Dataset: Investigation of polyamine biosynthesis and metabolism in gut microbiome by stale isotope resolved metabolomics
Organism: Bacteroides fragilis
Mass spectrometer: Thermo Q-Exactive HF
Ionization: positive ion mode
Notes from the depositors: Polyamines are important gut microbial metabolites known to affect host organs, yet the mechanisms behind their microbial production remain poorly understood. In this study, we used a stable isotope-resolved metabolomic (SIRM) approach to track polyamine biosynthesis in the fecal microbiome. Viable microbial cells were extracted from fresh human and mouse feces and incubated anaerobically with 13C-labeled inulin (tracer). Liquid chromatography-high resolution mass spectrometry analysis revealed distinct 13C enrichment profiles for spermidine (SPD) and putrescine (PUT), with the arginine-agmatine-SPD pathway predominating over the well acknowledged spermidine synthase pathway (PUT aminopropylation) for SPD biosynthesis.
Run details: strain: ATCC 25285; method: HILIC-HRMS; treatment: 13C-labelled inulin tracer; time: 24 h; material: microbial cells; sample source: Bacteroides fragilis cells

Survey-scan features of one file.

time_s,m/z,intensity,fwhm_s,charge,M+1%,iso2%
346,132.096,2.8e6,12,-,-,-
346,218.113,8.8e5,26,-,-,-
346,90.055,3.1e5,18,-,-,-
346,139.098,2.8e5,12,-,-,-
347,104.071,1.1e6,12,-,-,-
347,302.134,6.3e5,16,-,-,-
347,542.256,5.5e5,16,-,-,-
347,471.219,5.4e5,19,-,-,-
347,456.207,4.1e5,14,-,-,-
347,132.209,3.9e5,2,-,-,-
348,60.056,2.2e6,5,-,-,-
348,258.279,5.8e5,15,-,-,-
348,111.044,5.7e5,11,-,-,-
348,153.041,3.1e5,11,-,-,-
348,467.420,3.1e5,39,-,-,-
349,440.753,7.0e5,17,-,-,-
349,132.207,6.9e5,3,-,-,-
349,72.081,5.2e5,10,-,-,-
349,86.061,2.5e5,15,-,-,-
350,388.182,8.8e5,19,-,-,-
351,471.442,4.0e5,33,-,-,-
351,132.115,3.3e5,13,-,-,-
351,182.048,2.9e5,13,-,-,-
351,61.011,2.8e5,3,-,-,-
351,696.330,2.4e5,26,-,-,-
352,269.160,6.8e5,14,-,-,-
352,115.087,2.4e6,9,-,-,-
353,144.102,2.4e6,9,-,-,-
353,177.134,1.3e6,29,-,-,-
353,243.112,5.0e5,12,-,-,-
353,287.171,2.9e5,22,-,-,-
353,61.012,4.2e5,4,-,-,-
353,150.185,3.8e5,9,-,-,-
355,131.997,1.0e6,9,-,-,-
355,132.014,8.2e5,8,-,-,-
355,132.208,6.3e5,4,-,-,-
355,150.187,3.9e5,4,-,-,-
355,304.874,2.5e5,5,-,-,-
355,150.053,1.0e6,5,-,-,-
355,150.162,7.7e5,5,-,-,-
